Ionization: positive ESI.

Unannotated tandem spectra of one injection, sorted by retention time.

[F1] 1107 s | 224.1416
{"peakList": {"89.0384": 14,"91.0555": 86,"92.0579": 20,"93.0693": 98,"105.0427": 18,"107.9558": 13,"108.9602": 15,"111.0442": 15,"117.9876": 15,"119.0509": 18,"120.0568": 28,"121.0674": 100,"122.0662": 17,"122.9728": 21,"124.0207": 16,"133.0052": 16,"139.9887": 15,"149.0530": 23,"155.9584": 14,"159.9757": 13,"162.9753": 13,"163.0398": 14,"164.9374": 14,"165.0532": 54,"165.0641": 46,"166.0524": 33,"201.9299": 15,"203.9318": 15}}

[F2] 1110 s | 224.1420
{"peakList": {"91.0520": 79,"93.0693": 60,"93.0890": 12,"94.0708": 16,"103.0542": 26,"104.0519": 17,"105.0459": 11,"110.9087": 11,"114.9676": 13,"119.0676": 13,"121.0653": 33,"148.9783": 13,"149.0250": 12,"150.0246": 11,"154.9945": 11,"159.9447": 13,"162.0542": 11,"164.8902": 11,"165.0577": 100,"165.0770": 15,"167.0636": 11,"174.0404": 11,"184.9522": 14,"192.9968": 11,"193.0351": 11,"205.9282": 12,"206.0776": 11,"216.9187": 14}}

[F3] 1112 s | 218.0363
{"peakList": {"72.9372": 6,"84.9593": 10,"90.9458": 10,"99.9474": 7,"100.9665": 16,"112.9851": 6,"114.9798": 11,"115.9858": 6,"116.9506": 6,"118.9447": 9,"118.9657": 6,"119.0943": 6,"120.9609": 6,"125.0577": 6,"125.9593": 10,"130.9773": 13,"132.9940": 15,"135.9443": 21,"136.9556": 22,"146.9687": 12,"148.9887": 10,"153.9559": 16,"176.9827": 100,"177.9816": 12,"192.0389": 6,"193.9852": 12,"194.9927": 26,"200.0062": 8}}

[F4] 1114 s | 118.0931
{"peakList": {"91.0531": 62,"92.9516": 50,"105.0412": 67,"107.9494": 53,"110.0190": 65,"111.9850": 48,"113.9645": 100,"114.0469": 52}}

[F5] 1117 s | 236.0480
{"peakList": {"78.9976": 11,"90.9488": 19,"104.9502": 12,"106.9925": 15,"116.9688": 13,"118.9413": 19,"125.0015": 100,"134.9899": 14,"135.9681": 11,"136.9732": 13,"151.9653": 20,"152.9941": 33,"153.9546": 18,"158.9754": 25,"160.9841": 11,"162.9694": 14,"165.0318": 14,"175.0172": 37,"175.0293": 13,"176.9850": 71,"177.9823": 14,"178.0048": 14,"179.0070": 12,"193.0542": 16,"203.0103": 14,"211.0140": 13,"214.9593": 12,"224.9229": 12}}

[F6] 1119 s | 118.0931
{"peakList": {"87.0047": 51,"111.9850": 35,"114.0446": 100}}

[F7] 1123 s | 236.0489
{"peakList": {"107.0004": 25,"107.9781": 23,"111.0200": 27,"125.0028": 100,"134.9872": 44,"135.9431": 25,"136.9561": 43,"140.0739": 26,"148.9876": 28,"150.9692": 25,"151.0200": 23,"153.0006": 40,"158.9712": 35,"160.9899": 23,"175.0164": 40,"175.0394": 30,"176.9825": 90,"177.0034": 27,"177.9883": 41,"178.9752": 46,"178.9986": 42,"193.0266": 68,"193.0358": 25,"193.9853": 50,"194.9989": 45,"195.0331": 26,"196.9061": 26,"219.0387": 24}}

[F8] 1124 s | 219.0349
{"peakList": {"100.9678": 13,"101.0708": 8,"105.9342": 8,"118.9406": 9,"125.9821": 8,"130.9879": 8,"131.9744": 13,"132.9962": 26,"133.9514": 9,"136.9534": 11,"144.9568": 11,"147.9579": 9,"148.9893": 18,"149.9946": 9,"150.1308": 9,"151.0049": 11,"151.0237": 10,"153.9556": 12,"153.9727": 11,"155.0002": 9,"159.9699": 8,"162.9674": 8,"176.9843": 100,"177.0161": 14,"177.9914": 13,"178.1212": 9,"194.9955": 19,"200.0017": 17}}

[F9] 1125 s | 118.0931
{"peakList": {"96.0333": 97,"100.0499": 100,"106.9434": 73,"106.9925": 86,"108.9586": 92,"113.9668": 62,"115.0020": 62,"115.1564": 49}}

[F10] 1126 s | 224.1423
{"peakList": {"91.0539": 28,"91.0648": 10,"93.0689": 71,"94.0752": 9,"95.0503": 8,"97.0079": 11,"111.9915": 9,"119.0475": 12,"120.0551": 8,"121.0586": 13,"121.0687": 7,"122.0679": 10,"142.9840": 9,"148.9502": 9,"149.0287": 9,"163.0375": 17,"165.0258": 10,"165.0555": 100,"166.0588": 25,"167.0629": 10,"174.9969": 7,"178.1171": 9,"189.9824": 8,"194.9903": 8,"204.1526": 8,"206.0029": 8,"222.1216": 8,"224.1416": 32}}

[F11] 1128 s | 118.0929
{"peakList": {"99.9489": 79,"112.9542": 79,"114.0420": 100,"114.0535": 74}}

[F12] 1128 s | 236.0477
{"peakList": {"90.9480": 13,"106.9905": 19,"114.9815": 26,"125.0011": 43,"125.0131": 15,"130.0069": 14,"134.9984": 26,"135.9477": 29,"139.0178": 15,"143.0133": 17,"150.9767": 15,"152.9974": 21,"153.9556": 13,"158.9751": 26,"163.0456": 14,"172.9871": 26,"174.9868": 14,"175.0142": 20,"176.9894": 100,"177.0034": 13,"179.0008": 13,"180.9827": 14,"182.9072": 14,"183.9749": 13,"193.0324": 20,"195.0245": 12,"203.9427": 14,"210.9539": 14}}

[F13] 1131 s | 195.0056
{"peakList": {"72.9634": 10,"72.9948": 9,"73.1008": 7,"83.0595": 15,"107.0502": 34,"113.9162": 11,"128.9861": 8,"132.8340": 6,"135.0458": 100,"137.0412": 14,"138.0664": 13,"150.9597": 9,"154.9430": 14,"155.9622": 14,"184.9542": 14,"190.9500": 17,"193.1712": 13}}

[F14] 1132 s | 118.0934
{"peakList": {"86.8620": 20,"88.9257": 31,"113.9603": 44,"113.9685": 60,"114.0420": 56,"118.0974": 100}}

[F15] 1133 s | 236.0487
{"peakList": {"88.9647": 18,"100.9584": 14,"106.0792": 18,"106.9919": 75,"108.9618": 15,"111.9931": 18,"116.9754": 21,"117.9577": 17,"125.0032": 41,"125.9597": 21,"127.0048": 16,"131.0019": 14,"135.9431": 19,"136.9461": 36,"136.9893": 19,"149.9870": 19,"152.9943": 45,"153.0737": 16,"153.9594": 17,"158.9781": 15,"162.9811": 15,"165.9573": 16,"175.0175": 43,"176.9801": 100,"177.9864": 23,"193.0266": 38,"203.0016": 15,"211.9333": 19}}

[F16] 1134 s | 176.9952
{"peakList": {"84.9692": 13,"88.0646": 8,"91.0604": 15,"99.0464": 14,"117.9577": 13,"125.0007": 100,"135.9681": 13,"136.9570": 15,"137.0376": 12,"146.9708": 10,"147.9542": 8,"156.8007": 6,"159.0785": 19,"166.9428": 16,"167.0101": 16,"167.0259": 17,"167.0477": 17}}

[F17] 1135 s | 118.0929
{"peakList": {"87.6384": 4,"94.8638": 4,"99.7103": 5,"104.8310": 4,"107.0368": 16,"108.5180": 14,"109.6371": 5,"118.0901": 100}}

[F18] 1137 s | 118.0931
{"peakList": {"79.1991": 56,"80.7680": 40,"83.6241": 44,"83.6339": 48,"84.6534": 100,"96.4523": 44,"97.3384": 36,"104.5162": 68,"108.8547": 36}}

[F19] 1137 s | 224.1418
{"peakList": {"81.0337": 11,"91.0536": 100,"92.0578": 43,"93.0689": 50,"116.0452": 8,"118.0358": 16,"119.0483": 23,"120.0568": 13,"121.0081": 9,"121.0266": 8,"121.0535": 12,"121.0643": 86,"125.0029": 14,"134.9027": 10,"146.9838": 13,"149.0941": 15,"159.9660": 12,"163.0358": 10,"165.0559": 95,"165.0809": 12,"171.0662": 14,"176.9830": 12,"202.0104": 11,"202.9688": 15,"204.0542": 14,"219.8663": 15,"222.1033": 14,"222.1284": 9}}

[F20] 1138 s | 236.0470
{"peakList": {"81.0709": 12,"89.9608": 11,"97.0049": 15,"100.9830": 11,"106.9947": 20,"118.9774": 13,"125.0034": 100,"125.9632": 10,"126.9271": 11,"132.9946": 10,"133.0087": 12,"135.9449": 13,"135.9681": 10,"148.9857": 23,"149.0193": 12,"158.9709": 29,"159.0650": 12,"165.9277": 10,"175.0090": 18,"175.0180": 16,"176.9868": 42,"177.0168": 20,"178.9783": 10,"179.0090": 10,"180.9827": 12,"193.0414": 11,"194.9966": 25,"213.0558": 12}}

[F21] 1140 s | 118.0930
{"peakList": {"87.0004": 100,"97.0064": 81,"102.0628": 97,"103.0627": 94,"104.0176": 89,"105.0364": 67,"109.0225": 39,"116.1359": 36}}

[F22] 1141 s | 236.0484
{"peakList": {"78.9989": 21,"88.9690": 16,"106.9896": 33,"117.9576": 21,"125.0040": 100,"125.0167": 39,"131.0037": 16,"135.9663": 30,"136.9521": 24,"148.9904": 16,"153.0024": 40,"158.9936": 19,"159.1152": 19,"160.9957": 19,"163.0964": 21,"166.9938": 38,"174.9662": 28,"175.0175": 47,"176.9836": 75,"179.0090": 19,"193.0223": 32,"193.0340": 33,"193.1627": 18,"194.9943": 53,"196.9361": 21,"200.0071": 18,"203.0016": 16,"209.9235": 20}}

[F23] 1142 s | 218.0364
{"peakList": {"88.9653": 21,"114.9856": 27,"116.9638": 47,"117.9693": 21,"120.9609": 21,"128.9600": 20,"130.9819": 40,"132.9920": 35,"133.0052": 21,"133.9620": 23,"135.9475": 38,"136.9545": 79,"147.0098": 23,"148.9989": 56,"153.9566": 34,"153.9765": 21,"154.9639": 36,"160.9919": 20,"162.9682": 55,"165.9948": 23,"167.9848": 23,"172.0086": 26,"176.9833": 100,"177.9843": 21,"181.1516": 21,"184.9813": 21,"195.0019": 68,"200.0028": 31}}

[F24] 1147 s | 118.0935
{"peakList": {"88.0459": 47,"105.0400": 100,"114.0436": 42}}

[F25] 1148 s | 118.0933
{"peakList": {"76.9953": 28,"90.9479": 58,"109.9914": 100}}

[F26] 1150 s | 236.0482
{"peakList": {"88.9690": 10,"96.0453": 14,"101.0615": 12,"113.9962": 10,"118.9807": 10,"125.0010": 29,"131.0860": 11,"134.9894": 12,"135.9445": 13,"136.9659": 9,"141.0048": 13,"145.9981": 13,"147.0283": 10,"148.9934": 18,"151.9809": 10,"152.9714": 14,"152.9961": 24,"153.9532": 20,"158.9704": 18,"165.0376": 9,"175.0169": 29,"176.9851": 100,"178.9742": 11,"189.0067": 10,"193.0243": 39,"194.9860": 10,"219.0205": 10,"234.1414": 10}}

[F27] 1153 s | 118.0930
{"peakList": {"91.8979": 21,"102.9260": 42,"105.0396": 100,"106.0414": 44,"108.1037": 17,"113.9619": 38}}

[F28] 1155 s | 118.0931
{"peakList": {"87.0076": 37,"96.0093": 100,"108.9570": 35,"109.9628": 53}}

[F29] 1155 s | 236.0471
{"peakList": {"80.0761": 20,"95.0846": 21,"100.9661": 25,"102.9477": 27,"125.0049": 100,"135.9484": 23,"136.9588": 23,"136.9767": 21,"138.9744": 17,"148.9875": 19,"151.0180": 24,"152.9884": 33,"152.9984": 23,"153.0074": 20,"153.9537": 20,"156.0043": 18,"158.9830": 39,"167.0753": 20,"170.9461": 16,"174.9361": 17,"175.0071": 62,"176.9837": 74,"177.9864": 18,"193.0293": 56,"193.0615": 47,"194.9924": 20,"213.9303": 19,"216.9186": 20}}

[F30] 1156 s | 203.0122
{"peakList": {"84.9597": 100,"89.9332": 17,"100.0453": 19,"101.9731": 19,"102.9710": 17,"104.9862": 13,"107.9383": 14,"117.0003": 18,"120.9592": 28,"125.0970": 17,"126.9219": 21,"130.9774": 21,"131.9762": 44,"132.9769": 15,"134.9561": 15,"134.9756": 17,"136.9462": 18,"147.0413": 19,"150.9785": 20,"150.9898": 15,"151.9792": 32,"159.9693": 74,"161.0112": 14,"163.9734": 19,"176.9905": 39,"177.0033": 18,"177.9884": 17,"200.0028": 16}}

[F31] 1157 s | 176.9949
{"peakList": {"73.0863": 10,"97.0094": 19,"119.0007": 16,"119.0224": 10,"119.0491": 22,"124.9993": 38,"135.0592": 20,"136.9516": 19,"137.0392": 100,"143.9724": 19,"144.0771": 21,"151.0575": 27,"153.9841": 23,"172.0166": 25}}

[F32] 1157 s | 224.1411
{"peakList": {"77.0375": 18,"91.0538": 44,"92.0579": 7,"93.0696": 56,"102.0504": 8,"103.0526": 17,"119.0466": 23,"120.0534": 10,"121.0655": 35,"121.0821": 7,"133.9709": 8,"134.9738": 9,"135.0414": 10,"136.9480": 11,"156.9809": 9,"165.0554": 100,"166.0582": 20,"166.9685": 9,"169.9867": 8,"176.9830": 8,"179.1278": 11,"181.0300": 9,"181.0424": 18,"184.9771": 9,"193.9954": 8,"196.9962": 9,"202.9557": 9,"222.1124": 10}}

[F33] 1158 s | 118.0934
{"peakList": {"91.0545": 86,"98.0616": 83,"108.0465": 76,"113.9701": 100}}

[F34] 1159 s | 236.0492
{"peakList": {"78.9988": 43,"88.9661": 17,"97.0030": 14,"106.9910": 68,"107.9939": 14,"115.9610": 11,"119.0709": 11,"125.0001": 100,"130.9791": 8,"131.9673": 19,"132.9946": 11,"134.9575": 17,"134.9863": 30,"135.9413": 14,"136.9493": 54,"153.9499": 12,"153.9803": 13,"175.0175": 42,"176.9849": 85,"178.9762": 19,"193.0031": 14,"193.0308": 25,"193.0457": 14,"194.9949": 36,"207.0332": 22,"209.0018": 15,"219.0227": 16,"219.0567": 17}}

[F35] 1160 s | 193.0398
{"peakList": {"77.0370": 22,"89.9884": 17,"107.0479": 19,"107.0701": 18,"119.0491": 18,"125.0020": 39,"135.0439": 100,"135.0565": 30,"138.0682": 13}}

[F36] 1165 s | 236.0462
{"peakList": {"79.0003": 15,"86.9776": 14,"97.0079": 12,"100.9684": 25,"106.9913": 36,"114.9823": 39,"125.0014": 100,"125.0422": 20,"134.9845": 14,"136.9713": 15,"136.9839": 13,"149.9945": 14,"152.9944": 71,"153.9423": 16,"154.9620": 13,"156.9752": 15,"162.9687": 21,"165.9908": 15,"166.9824": 13,"175.0186": 49,"176.9822": 77,"177.0000": 23,"178.9885": 16,"183.9562": 14,"186.9435": 16,"197.0091": 15,"199.9941": 15,"234.2281": 13}}

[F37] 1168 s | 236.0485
{"peakList": {"102.9462": 12,"106.9909": 40,"116.9969": 13,"125.0010": 75,"131.9761": 12,"132.0623": 17,"132.9469": 14,"132.9930": 22,"134.9845": 14,"136.9552": 12,"147.0265": 14,"149.0342": 12,"153.0206": 19,"158.9781": 12,"159.9814": 12,"160.9743": 15,"162.9713": 12,"167.0120": 14,"167.0239": 12,"174.9908": 14,"175.0161": 100,"176.9845": 98,"177.9966": 17,"193.0274": 51,"194.9972": 34,"195.0159": 15,"195.9941": 15,"209.9079": 12}}

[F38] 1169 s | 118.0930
{"peakList": {"71.8834": 36,"83.9296": 79,"96.8767": 45,"96.9883": 73,"102.0519": 100,"103.9254": 42,"105.0380": 73}}

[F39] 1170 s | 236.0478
{"peakList": {"84.0797": 20,"90.9465": 19,"106.9927": 32,"125.0010": 78,"132.9905": 32,"134.9881": 24,"135.9663": 20,"146.9745": 21,"149.9832": 20,"153.9534": 35,"154.9754": 22,"158.9762": 17,"163.9695": 18,"167.0496": 18,"175.0192": 43,"175.0718": 18,"176.9843": 100,"176.9972": 24,"177.0155": 20,"177.0386": 22,"178.9905": 31,"179.0397": 18,"193.0286": 23,"194.9946": 46,"196.0305": 20,"211.9355": 18,"216.0514": 21,"224.9320": 17}}

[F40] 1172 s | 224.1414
{"peakList": {"77.0383": 10,"78.0412": 6,"79.0533": 5,"89.0383": 6,"91.0534": 27,"92.0652": 10,"93.0695": 100,"94.0724": 21,"94.0847": 18,"97.0275": 10,"102.0473": 6,"103.0522": 39,"119.0512": 25,"120.0568": 10,"121.0683": 27,"131.9761": 7,"149.0247": 16,"151.9827": 8,"156.9751": 10,"157.1728": 5,"165.0556": 72,"165.1851": 8,"166.0598": 10,"177.9782": 5,"181.0444": 6,"197.8178": 6,"209.9390": 7}}

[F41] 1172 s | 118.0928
{"peakList": {"72.9372": 71,"79.8762": 37,"105.0176": 100}}

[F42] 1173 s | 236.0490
{"peakList": {"79.0288": 14,"95.0831": 14,"106.9909": 42,"106.9992": 18,"107.9478": 11,"112.9965": 12,"118.9464": 18,"118.9790": 11,"123.9968": 12,"125.0008": 61,"125.0168": 21,"135.1250": 11,"135.9413": 14,"135.9698": 11,"136.9537": 33,"142.9767": 11,"148.8698": 11,"152.9903": 12,"157.9606": 14,"160.9860": 22,"167.0120": 13,"175.0171": 12,"175.0272": 11,"176.9854": 100,"177.9847": 22,"193.0244": 20,"194.9892": 30,"199.9984": 12}}

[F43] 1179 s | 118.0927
{"peakList": {"90.9494": 78,"96.0378": 100,"100.0545": 30,"101.8911": 32,"105.0364": 89,"108.9617": 84,"111.0135": 32,"111.9817": 51,"113.9635": 62}}

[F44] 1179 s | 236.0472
{"peakList": {"78.9948": 17,"97.0064": 15,"102.9912": 14,"103.9941": 14,"104.9846": 19,"106.9898": 27,"106.9964": 21,"118.9407": 34,"125.0031": 100,"131.9744": 15,"133.0087": 19,"135.9681": 14,"136.9489": 32,"138.9654": 18,"148.9894": 18,"158.9858": 17,"164.9806": 15,"165.0376": 16,"167.9689": 18,"174.9908": 14,"175.0174": 38,"176.9821": 61,"177.9873": 58,"182.0262": 14,"186.0613": 23,"193.0291": 28,"210.9850": 14,"230.9852": 16}}

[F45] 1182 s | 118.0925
{"peakList": {"72.0392": 21,"72.9372": 49,"108.0401": 100,"115.9116": 21}}

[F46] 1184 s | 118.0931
{"peakList": {"77.0034": 56,"85.0256": 100,"99.9045": 44,"106.0004": 32,"113.9033": 52,"113.9619": 76,"114.1401": 44}}

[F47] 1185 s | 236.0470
{"peakList": {"78.9962": 15,"84.9325": 15,"106.9703": 15,"106.9914": 44,"107.0099": 16,"117.9643": 16,"120.9794": 19,"125.0029": 100,"126.9737": 16,"133.0052": 18,"134.9841": 26,"136.9543": 34,"139.0141": 13,"148.9913": 14,"149.9832": 18,"153.0111": 15,"154.0031": 17,"157.0078": 15,"166.9626": 16,"172.0346": 19,"173.0058": 19,"175.0252": 14,"176.9840": 67,"177.0033": 18,"181.0156": 16,"193.0260": 56,"193.0520": 17,"203.0648": 19}}

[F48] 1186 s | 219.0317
{"peakList": {"100.9665": 13,"100.9738": 12,"104.9627": 10,"105.0411": 9,"114.9801": 14,"118.9822": 19,"125.0045": 10,"125.9580": 13,"130.9781": 20,"132.9716": 11,"132.9926": 47,"133.0087": 10,"136.9534": 20,"136.9623": 9,"144.9603": 19,"148.9883": 49,"150.9747": 10,"158.9569": 11,"158.9742": 16,"162.0365": 11,"162.9635": 24,"176.0291": 11,"176.9860": 100,"191.0007": 17,"193.0307": 12,"194.9999": 15,"196.9962": 9,"197.0242": 11}}

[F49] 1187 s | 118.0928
{"peakList": {"87.0047": 45,"107.0178": 40,"111.9850": 19,"114.0437": 100}}

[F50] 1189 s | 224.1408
{"peakList": {"77.0450": 8,"79.0574": 7,"80.0473": 6,"84.9649": 9,"89.9419": 7,"91.0536": 51,"92.0578": 14,"93.0690": 17,"93.0746": 14,"93.1185": 6,"94.0737": 7,"120.0635": 8,"121.0670": 44,"136.9731": 8,"138.9690": 6,"141.9626": 6,"158.0126": 5,"165.0042": 7,"165.0539": 100,"165.0706": 19,"165.0887": 6,"166.0539": 9,"177.9598": 6,"178.0680": 6,"184.9875": 6,"194.0402": 7,"200.9933": 7,"220.9936": 8}}

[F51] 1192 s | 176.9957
{"peakList": {"70.9120": 16,"97.0094": 22,"98.0389": 10,"105.9578": 23,"118.9423": 32,"125.0033": 68,"125.0234": 21,"132.9981": 23,"137.0378": 100,"148.9894": 15}}
